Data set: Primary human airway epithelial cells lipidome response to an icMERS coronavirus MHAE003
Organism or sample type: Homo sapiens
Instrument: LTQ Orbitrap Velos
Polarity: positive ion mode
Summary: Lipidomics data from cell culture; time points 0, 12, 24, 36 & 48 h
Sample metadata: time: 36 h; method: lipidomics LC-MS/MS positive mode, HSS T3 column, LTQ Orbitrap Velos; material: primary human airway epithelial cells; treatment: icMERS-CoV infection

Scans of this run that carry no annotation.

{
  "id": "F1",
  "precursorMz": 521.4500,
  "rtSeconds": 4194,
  "peaks": [[123.1080, 73], [135.1545, 100], [163.1589, 31], [183.2166, 99], [183.9007, 11], [212.1582, 10], [220.1776, 10], [238.1853, 23], [286.0526, 15], [463.5330, 11], [465.6969, 10], [485.7538, 8], [503.7172, 30], [504.7035, 11]]
}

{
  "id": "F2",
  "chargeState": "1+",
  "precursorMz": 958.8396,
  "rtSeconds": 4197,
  "peaks": [[550.9410, 9], [625.8091, 11], [635.8153, 15], [637.9252, 61], [659.7849, 22], [701.9752, 13], [823.9531, 9], [899.1986, 12], [900.5071, 15], [923.2894, 9], [924.1847, 41], [940.1825, 32], [941.1846, 99], [942.2308, 100]]
}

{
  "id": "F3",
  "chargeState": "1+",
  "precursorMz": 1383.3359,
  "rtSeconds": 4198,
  "peaks": [[753.9064, 16], [796.9957, 32], [799.8145, 17], [805.1100, 100], [1046.0129, 13], [1083.6156, 21], [1140.3121, 25], [1201.5070, 17], [1211.4377, 14], [1324.1293, 26], [1325.4259, 18], [1352.1284, 19], [1365.9780, 24], [1366.7219, 34]]
}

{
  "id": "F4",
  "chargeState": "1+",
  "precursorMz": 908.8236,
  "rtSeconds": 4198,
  "peaks": [[563.7596, 15], [575.6576, 30], [585.6785, 10], [587.7006, 13], [599.7155, 16], [609.7162, 27], [611.7408, 21], [613.7449, 18], [623.6971, 7], [635.7465, 20], [637.7823, 24], [649.7424, 16], [874.0256, 100], [891.8846, 69]]
}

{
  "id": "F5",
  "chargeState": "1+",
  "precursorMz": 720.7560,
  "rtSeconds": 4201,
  "peaks": [[184.1690, 3], [241.2794, 3], [311.3150, 4], [325.4037, 5], [423.6754, 4], [451.5197, 4], [465.7219, 4], [493.6950, 3], [535.6497, 4], [647.9991, 4], [685.9188, 28], [701.9857, 9], [703.0116, 33], [703.9229, 100]]
}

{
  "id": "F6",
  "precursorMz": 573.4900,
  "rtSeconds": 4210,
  "peaks": [[119.1387, 7], [133.0923, 8], [161.2043, 20], [191.2147, 10], [235.2690, 14], [312.2790, 9], [320.2589, 10], [338.3692, 8], [463.7793, 10], [475.7022, 11], [481.6533, 45], [517.6837, 100], [555.7086, 64], [556.6502, 9]]
}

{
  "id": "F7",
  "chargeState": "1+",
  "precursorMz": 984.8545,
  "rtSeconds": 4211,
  "peaks": [[645.8339, 8], [661.8124, 17], [663.9070, 8], [924.2792, 20], [925.3514, 15], [927.3171, 9], [929.2791, 9], [938.2412, 9], [940.4922, 8], [949.3839, 11], [950.1462, 28], [966.2678, 57], [967.2323, 100], [968.1230, 47]]
}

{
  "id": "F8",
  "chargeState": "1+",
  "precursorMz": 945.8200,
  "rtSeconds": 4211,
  "peaks": [[576.8405, 9], [603.8076, 9], [605.7894, 9], [830.1740, 9], [872.1802, 15], [882.8514, 8], [886.1495, 19], [887.0872, 14], [888.1278, 14], [899.5726, 9], [911.2268, 9], [927.1466, 46], [928.2297, 100], [929.0719, 40]]
}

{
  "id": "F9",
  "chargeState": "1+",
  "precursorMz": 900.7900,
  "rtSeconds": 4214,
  "peaks": [[575.7216, 5], [576.6859, 7], [577.7113, 5], [599.7491, 8], [600.7284, 30], [601.7430, 32], [602.7670, 35], [603.7574, 29], [628.7631, 6], [629.7878, 4], [866.0272, 7], [882.3245, 4], [883.0690, 42], [884.0596, 100]]
}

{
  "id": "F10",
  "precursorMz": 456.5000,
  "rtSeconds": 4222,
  "peaks": [[289.9348, 3], [303.1012, 100], [303.9902, 3], [312.7597, 7], [357.7106, 3], [367.7164, 10], [381.3927, 3], [397.4248, 3], [398.1629, 4], [409.7686, 7], [410.7833, 6], [411.7314, 4], [437.9124, 4], [439.6656, 7]]
}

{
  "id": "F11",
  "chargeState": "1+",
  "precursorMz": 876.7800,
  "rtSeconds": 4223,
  "peaks": [[575.7352, 17], [576.7635, 29], [577.7310, 34], [578.7367, 28], [579.7776, 15], [595.7167, 34], [597.8152, 40], [602.7062, 16], [603.7797, 20], [604.7782, 30], [605.7581, 25], [621.7289, 19], [623.7343, 27], [860.0504, 100]]
}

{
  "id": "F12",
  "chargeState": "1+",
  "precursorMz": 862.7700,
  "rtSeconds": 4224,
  "peaks": [[561.6794, 32], [562.6816, 90], [563.6770, 100], [564.6978, 21], [565.7050, 17], [575.7582, 26], [576.7081, 72], [577.6981, 83], [589.7382, 24], [590.7418, 73], [591.7282, 91], [603.7104, 17], [845.1956, 19], [846.0079, 94]]
}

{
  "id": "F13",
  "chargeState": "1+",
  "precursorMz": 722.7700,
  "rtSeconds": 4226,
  "peaks": [[201.2388, 9], [599.8241, 2], [605.9077, 3], [647.0941, 2], [647.9874, 8], [659.9484, 2], [662.2877, 2], [664.2653, 2], [667.0997, 2], [670.0103, 11], [687.9340, 34], [704.0400, 6], [705.0635, 22], [705.9824, 100]]
}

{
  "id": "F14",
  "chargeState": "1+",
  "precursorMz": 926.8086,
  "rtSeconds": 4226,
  "peaks": [[579.7558, 9], [600.7322, 11], [601.7544, 14], [602.7589, 21], [603.7460, 14], [626.7397, 18], [627.7999, 20], [628.7957, 30], [629.7634, 18], [891.0990, 6], [892.0709, 8], [908.3466, 7], [909.1423, 64], [910.0579, 100]]
}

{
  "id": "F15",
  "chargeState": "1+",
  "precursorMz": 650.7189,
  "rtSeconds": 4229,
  "peaks": [[97.1011, 1], [282.3150, 5], [295.2991, 4], [296.3303, 8], [300.3253, 41], [310.3468, 3], [323.3300, 3], [328.3556, 2], [338.3773, 6], [352.3916, 7], [356.3878, 29], [370.3670, 3], [632.7070, 4], [650.7151, 100]]
}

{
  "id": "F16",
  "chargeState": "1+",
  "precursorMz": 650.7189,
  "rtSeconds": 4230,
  "peaks": [[153.2000, 5], [354.7099, 2], [367.4319, 5], [368.4511, 5], [576.7991, 2], [632.0473, 7], [633.0010, 46], [633.8851, 100]]
}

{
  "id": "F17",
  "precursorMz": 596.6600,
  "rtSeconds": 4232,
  "peaks": [[282.3152, 16], [283.3185, 15], [286.3096, 2], [296.3306, 6], [297.3341, 7], [338.3774, 5], [339.3808, 8], [352.3930, 11], [353.3966, 19], [354.3997, 3], [357.3911, 2], [577.6472, 39], [578.6508, 9], [596.6607, 100]]
}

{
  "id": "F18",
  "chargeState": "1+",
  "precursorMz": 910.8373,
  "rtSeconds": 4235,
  "peaks": [[575.7343, 11], [577.7808, 32], [587.7328, 25], [589.7654, 66], [591.7468, 14], [601.7535, 26], [611.7900, 42], [625.7915, 13], [637.8071, 42], [641.7490, 20], [651.7724, 17], [876.0808, 100], [893.4319, 22], [894.0736, 92]]
}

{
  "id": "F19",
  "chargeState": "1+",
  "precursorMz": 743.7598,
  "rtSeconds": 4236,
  "peaks": [[463.6783, 7], [477.7214, 5], [491.7540, 7], [505.5727, 5], [519.7294, 5], [533.7352, 5], [575.8338, 5], [660.0555, 5], [685.8887, 7], [687.9249, 7], [698.1074, 7], [708.0059, 9], [725.2751, 7], [726.0219, 100]]
}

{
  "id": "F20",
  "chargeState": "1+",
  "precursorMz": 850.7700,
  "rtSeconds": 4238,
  "peaks": [[549.6923, 31], [550.6956, 100], [551.6710, 97], [552.5362, 3], [575.6989, 8], [576.7156, 27], [577.6992, 40], [578.7184, 33], [579.7126, 40], [603.7328, 6], [604.7442, 29], [605.7549, 41], [833.0729, 3], [834.0001, 45]]
}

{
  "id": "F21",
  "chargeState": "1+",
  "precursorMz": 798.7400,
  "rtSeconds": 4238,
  "peaks": [[495.7308, 2], [496.6963, 5], [497.6536, 7], [523.7217, 31], [524.7225, 95], [525.6998, 100], [526.4479, 5], [551.7570, 15], [552.7563, 53], [553.7335, 72], [554.3607, 5], [580.7997, 4], [581.8723, 3], [781.0696, 2]]
}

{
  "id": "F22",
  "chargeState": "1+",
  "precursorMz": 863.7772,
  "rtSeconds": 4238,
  "peaks": [[121.1003, 78], [147.0227, 35], [195.1467, 43], [205.9280, 34], [207.9986, 38], [236.9987, 35], [289.2526, 100], [339.2892, 69], [369.1606, 41], [526.4714, 45], [536.1853, 47], [642.3082, 34], [794.4124, 34], [808.6821, 56]]
}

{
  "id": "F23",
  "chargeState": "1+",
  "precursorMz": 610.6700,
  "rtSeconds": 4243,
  "peaks": [[352.6799, 9], [353.6660, 14], [592.0339, 100], [592.9288, 10]]
}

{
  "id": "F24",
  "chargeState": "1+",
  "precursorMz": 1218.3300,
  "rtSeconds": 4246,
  "peaks": [[296.3305, 2], [297.3338, 2], [352.3924, 2], [353.3964, 1], [591.6611, 2], [592.6641, 1], [608.6681, 49], [609.6719, 100], [610.6755, 49]]
}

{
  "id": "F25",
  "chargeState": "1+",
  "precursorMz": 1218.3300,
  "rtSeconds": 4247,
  "peaks": [[608.9935, 52], [609.9747, 100], [610.9456, 45], [612.1088, 1]]
}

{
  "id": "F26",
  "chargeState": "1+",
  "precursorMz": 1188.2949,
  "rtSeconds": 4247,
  "peaks": [[268.2993, 3], [296.3302, 16], [300.3258, 1], [324.3610, 6], [352.3923, 13], [356.3851, 1], [562.6262, 6], [580.6375, 94], [590.6578, 7], [608.6680, 100]]
}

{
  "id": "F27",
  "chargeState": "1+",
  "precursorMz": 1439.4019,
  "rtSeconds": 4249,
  "peaks": [[487.5828, 61], [748.7988, 47], [809.9189, 84], [847.5806, 48], [853.0615, 73], [949.3457, 58], [1177.0198, 40], [1197.5221, 43], [1213.6299, 100], [1250.6600, 42], [1370.5923, 41], [1407.4087, 83], [1420.5822, 46], [1422.0599, 43]]
}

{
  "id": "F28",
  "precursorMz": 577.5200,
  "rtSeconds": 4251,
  "peaks": [[121.1403, 43], [135.0714, 89], [136.0846, 21], [137.1833, 57], [139.1838, 17], [153.1678, 18], [163.1916, 43], [177.0979, 19], [240.2758, 22], [296.7348, 16], [502.7091, 100], [520.7139, 23], [521.7881, 45], [559.8792, 25]]
}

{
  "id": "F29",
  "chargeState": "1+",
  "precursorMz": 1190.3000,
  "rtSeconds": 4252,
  "peaks": [[296.3291, 17], [297.3338, 10], [324.3625, 8], [352.3911, 11], [353.3953, 11], [563.6254, 5], [580.6369, 47], [581.6403, 98], [582.6434, 52], [591.6636, 6], [592.6638, 5], [608.6677, 47], [609.6718, 100], [610.6757, 45]]
}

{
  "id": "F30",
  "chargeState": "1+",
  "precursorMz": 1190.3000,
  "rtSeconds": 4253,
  "peaks": [[580.8643, 48], [581.8455, 90], [582.8351, 42], [583.5961, 1], [591.9838, 1], [608.9123, 43], [609.8885, 100], [610.8688, 49], [611.7021, 2]]
}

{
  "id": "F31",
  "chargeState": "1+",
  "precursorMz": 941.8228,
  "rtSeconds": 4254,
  "peaks": [[602.8686, 11], [604.2167, 14], [641.0176, 10], [641.8309, 9], [642.8795, 17], [643.7848, 10], [882.1985, 9], [886.1442, 9], [905.3292, 10], [906.2289, 11], [909.3242, 14], [923.3998, 42], [924.2952, 100], [925.1431, 72]]
}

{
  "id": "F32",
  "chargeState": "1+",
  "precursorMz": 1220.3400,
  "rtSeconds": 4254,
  "peaks": [[297.3341, 3], [298.3397, 1], [353.3958, 2], [354.3984, 1], [591.6614, 2], [592.6595, 2], [593.6675, 2], [608.6712, 15], [609.6716, 72], [610.6753, 100], [611.6780, 68], [612.6808, 17], [665.9168, 1], [901.1238, 1]]
}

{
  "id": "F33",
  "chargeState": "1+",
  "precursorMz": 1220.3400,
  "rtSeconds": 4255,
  "peaks": [[608.9310, 16], [609.9357, 66], [610.9222, 100], [611.9150, 70], [612.9312, 20]]
}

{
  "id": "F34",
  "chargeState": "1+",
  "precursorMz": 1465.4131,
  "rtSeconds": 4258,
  "peaks": [[612.9700, 67], [879.7860, 46], [880.8693, 79], [988.3914, 50], [1103.1206, 60], [1231.5664, 49], [1349.5137, 76], [1350.5786, 51], [1372.1342, 46], [1373.9247, 64], [1409.8594, 100], [1413.2513, 45], [1434.2024, 82], [1450.7896, 71]]
}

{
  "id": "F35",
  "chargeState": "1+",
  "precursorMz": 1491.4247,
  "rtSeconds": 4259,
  "peaks": [[603.8336, 43], [885.4380, 52], [889.1184, 69], [908.2146, 41], [949.6698, 44], [1207.2941, 62], [1209.2396, 47], [1223.2245, 43], [1246.4763, 46], [1306.9810, 43], [1347.6646, 54], [1391.3654, 94], [1455.1368, 100], [1460.7990, 97]]
}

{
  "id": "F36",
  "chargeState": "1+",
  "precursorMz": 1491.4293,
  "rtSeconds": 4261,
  "peaks": [[541.5562, 52], [587.0501, 44], [695.8226, 25], [792.0841, 45], [866.8041, 37], [877.7965, 31], [904.1271, 32], [905.0028, 36], [1207.3026, 36], [1357.9806, 100], [1435.0709, 37], [1446.0287, 36], [1457.1085, 68], [1474.3384, 77]]
}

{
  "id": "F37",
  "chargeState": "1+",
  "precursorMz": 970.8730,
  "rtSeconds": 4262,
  "peaks": [[602.8065, 20], [604.7864, 36], [627.7737, 20], [628.8207, 16], [629.8002, 17], [687.8435, 36], [688.8104, 24], [689.8615, 15], [911.1210, 22], [912.1420, 24], [935.3289, 14], [952.2031, 92], [953.2684, 100], [954.2930, 22]]
}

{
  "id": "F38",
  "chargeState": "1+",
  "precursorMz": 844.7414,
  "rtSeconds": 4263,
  "peaks": [[109.1011, 4], [124.9996, 2], [140.1428, 3], [184.0728, 100], [185.0763, 7], [189.7818, 2], [334.2781, 2], [565.3657, 3], [608.6719, 13], [610.7612, 2], [664.8555, 2], [724.4111, 2], [804.5150, 2], [826.8455, 5]]
}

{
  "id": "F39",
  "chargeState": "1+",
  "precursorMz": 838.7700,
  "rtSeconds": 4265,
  "peaks": [[537.6801, 30], [538.6721, 75], [539.6659, 74], [551.7402, 28], [552.6888, 24], [553.6438, 24], [563.6992, 21], [564.6865, 90], [565.6939, 100], [567.7017, 20], [578.7327, 49], [579.7361, 70], [593.7390, 20], [821.9684, 33]]
}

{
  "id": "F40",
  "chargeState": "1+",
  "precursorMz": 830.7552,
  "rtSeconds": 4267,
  "peaks": [[106.9136, 7], [109.1002, 8], [140.8932, 6], [149.8833, 6], [153.9450, 7], [184.0727, 100], [218.9898, 6], [422.8846, 7], [459.1380, 8], [525.7521, 7], [562.3206, 8], [610.6722, 14], [638.1747, 7], [774.7584, 7]]
}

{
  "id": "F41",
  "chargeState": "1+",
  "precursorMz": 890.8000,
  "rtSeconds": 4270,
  "peaks": [[576.6989, 7], [577.7146, 9], [589.7247, 30], [590.7269, 92], [591.7369, 100], [592.6913, 10], [593.7945, 6], [603.7604, 18], [604.7389, 50], [605.7345, 51], [618.7621, 8], [619.7736, 8], [873.1472, 13], [874.0276, 60]]
}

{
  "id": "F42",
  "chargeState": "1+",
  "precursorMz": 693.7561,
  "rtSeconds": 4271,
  "peaks": [[167.0884, 17], [171.1116, 50], [184.0729, 30], [203.1380, 31], [300.3248, 100], [301.3283, 34], [321.6865, 18], [338.3778, 21], [356.3851, 65], [357.3900, 22], [417.0200, 18], [447.4389, 23], [561.1000, 20], [626.9970, 20]]
}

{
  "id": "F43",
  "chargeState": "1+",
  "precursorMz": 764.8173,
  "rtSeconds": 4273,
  "peaks": [[496.7641, 4], [507.6072, 5], [508.7955, 6], [535.7940, 8], [536.7188, 19], [564.8245, 5], [608.9174, 4], [689.0209, 4], [690.0345, 11], [712.0903, 11], [729.2936, 6], [730.0553, 44], [746.9790, 29], [747.9994, 100]]
}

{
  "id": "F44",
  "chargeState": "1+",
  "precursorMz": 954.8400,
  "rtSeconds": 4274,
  "peaks": [[602.7546, 9], [603.7587, 6], [604.7569, 6], [628.7982, 11], [629.7793, 8], [630.7498, 9], [653.7953, 8], [654.7932, 24], [655.7924, 13], [656.8259, 11], [657.8027, 5], [919.0903, 8], [937.0975, 100], [938.0885, 63]]
}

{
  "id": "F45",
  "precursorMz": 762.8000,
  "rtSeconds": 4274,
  "peaks": [[106.9180, 2], [149.0234, 2], [154.2021, 2], [156.1745, 2], [184.0728, 100], [185.0765, 16], [186.0769, 7], [280.9363, 2], [348.0492, 2], [501.0395, 2], [546.9666, 2], [553.5974, 2], [734.2955, 2], [744.8039, 2]]
}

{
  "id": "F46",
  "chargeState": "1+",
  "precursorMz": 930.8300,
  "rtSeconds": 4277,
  "peaks": [[604.7561, 25], [605.7317, 42], [606.7499, 53], [607.7640, 21], [625.7411, 41], [628.8076, 12], [629.7277, 21], [630.7750, 25], [631.7660, 19], [649.7593, 66], [651.8755, 14], [896.0885, 10], [913.1305, 47], [914.1233, 100]]
}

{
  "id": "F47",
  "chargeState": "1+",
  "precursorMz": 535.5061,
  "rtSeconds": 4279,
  "peaks": [[281.3898, 55], [282.4434, 38], [289.4864, 45], [295.4937, 31], [307.5270, 60], [517.6896, 100]]
}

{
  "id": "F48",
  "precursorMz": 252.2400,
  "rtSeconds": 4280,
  "peaks": [[113.1276, 11], [138.1815, 76], [139.1269, 1], [140.8175, 3], [153.1918, 100], [154.0619, 6], [181.1925, 3], [196.0697, 2], [235.2643, 5]]
}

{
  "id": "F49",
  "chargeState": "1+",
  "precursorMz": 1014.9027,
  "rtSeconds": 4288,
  "peaks": [[546.7841, 20], [562.8822, 20], [674.6908, 19], [699.2296, 15], [732.7800, 21], [771.5000, 15], [813.2267, 17], [942.0675, 21], [948.6532, 22], [951.1484, 27], [980.0687, 32], [997.4772, 100], [998.3583, 59], [1000.6187, 48]]
}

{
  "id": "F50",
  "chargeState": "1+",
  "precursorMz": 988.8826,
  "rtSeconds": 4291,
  "peaks": [[605.8685, 33], [606.8391, 24], [643.8781, 18], [646.9995, 18], [705.0045, 28], [705.9020, 37], [930.3862, 22], [933.1202, 19], [943.3390, 16], [946.2269, 26], [954.1962, 40], [970.4773, 55], [971.3262, 66], [972.2947, 100]]
}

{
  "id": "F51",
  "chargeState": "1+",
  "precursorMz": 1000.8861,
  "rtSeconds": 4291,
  "peaks": [[551.7229, 36], [603.8739, 23], [604.8060, 20], [788.3907, 22], [856.1067, 23], [882.1440, 20], [896.4722, 20], [939.3534, 28], [942.0819, 71], [965.9390, 55], [983.4463, 48], [984.3087, 100], [985.3450, 34], [986.1603, 37]]
}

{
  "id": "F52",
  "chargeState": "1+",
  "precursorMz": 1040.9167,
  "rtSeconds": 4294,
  "peaks": [[683.8478, 14], [730.0353, 16], [785.2053, 20], [831.2197, 14], [855.7251, 17], [909.2678, 19], [942.6707, 17], [953.4540, 14], [981.3000, 45], [983.3810, 26], [994.5504, 16], [1009.8899, 19], [1022.4139, 57], [1023.3490, 100]]
}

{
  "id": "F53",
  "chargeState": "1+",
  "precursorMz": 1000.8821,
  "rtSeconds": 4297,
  "peaks": [[474.5763, 17], [575.7877, 22], [603.8055, 16], [719.1018, 18], [745.0665, 26], [941.4906, 28], [943.0936, 28], [955.2515, 17], [965.3311, 35], [969.6449, 26], [982.6288, 53], [983.4780, 100], [984.2061, 35], [985.2902, 23]]
}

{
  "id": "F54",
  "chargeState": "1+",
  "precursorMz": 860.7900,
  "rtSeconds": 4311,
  "peaks": [[128.8715, 38], [184.0723, 76], [205.0282, 37], [267.2681, 38], [273.0449, 37], [277.0470, 37], [330.0852, 36], [533.8748, 41], [548.5754, 60], [590.6672, 64], [593.1694, 44], [604.6420, 40], [690.1622, 37], [842.9156, 100]]
}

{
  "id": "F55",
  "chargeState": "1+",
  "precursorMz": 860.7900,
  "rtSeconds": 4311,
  "peaks": [[561.8442, 17], [575.7703, 42], [576.7365, 89], [577.7695, 98], [589.8228, 16], [601.7844, 12], [602.7840, 48], [603.7587, 93], [604.7874, 17], [605.5769, 10], [606.8319, 9], [842.3928, 26], [843.2302, 92], [844.0975, 100]]
}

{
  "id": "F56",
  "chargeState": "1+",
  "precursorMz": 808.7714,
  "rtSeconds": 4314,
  "peaks": [[423.6665, 2], [509.8964, 7], [511.4113, 3], [535.8689, 10], [537.7770, 3], [551.8740, 2], [563.8479, 10], [749.8357, 6], [750.7372, 2], [752.9716, 3], [773.1268, 7], [774.1316, 17], [791.0953, 100], [791.9766, 5]]
}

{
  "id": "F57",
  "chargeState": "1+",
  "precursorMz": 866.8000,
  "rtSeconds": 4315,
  "peaks": [[563.7379, 18], [564.7661, 54], [565.7493, 74], [566.7458, 73], [567.7433, 76], [578.7789, 54], [579.8435, 71], [580.7759, 31], [581.8573, 30], [592.7669, 69], [593.7731, 100], [606.7811, 21], [607.7972, 24], [850.0917, 29]]
}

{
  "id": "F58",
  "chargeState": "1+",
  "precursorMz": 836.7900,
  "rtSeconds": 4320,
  "peaks": [[535.8315, 39], [537.7740, 57], [549.8024, 14], [562.8376, 19], [563.8178, 60], [564.8831, 30], [565.8184, 26], [577.8254, 19], [590.8496, 16], [591.9258, 12], [777.9025, 22], [802.1550, 15], [819.0322, 100], [820.0514, 99]]
}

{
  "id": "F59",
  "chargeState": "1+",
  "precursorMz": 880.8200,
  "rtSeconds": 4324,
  "peaks": [[551.7949, 4], [552.8093, 8], [553.7532, 9], [577.7957, 26], [578.7521, 84], [579.7559, 100], [580.7635, 72], [581.7816, 76], [605.7909, 18], [606.7906, 68], [607.7953, 81], [635.8722, 2], [863.1278, 7], [864.0768, 24]]
}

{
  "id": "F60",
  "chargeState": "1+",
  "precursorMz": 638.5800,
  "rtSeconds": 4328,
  "peaks": [[296.3302, 9], [297.3341, 7], [324.3615, 72], [325.3650, 83], [326.3680, 8], [328.3569, 10], [329.3602, 9], [352.3927, 65], [353.3961, 92], [354.3995, 10], [357.3906, 8], [381.4272, 10], [619.6931, 100], [620.6966, 26]]
}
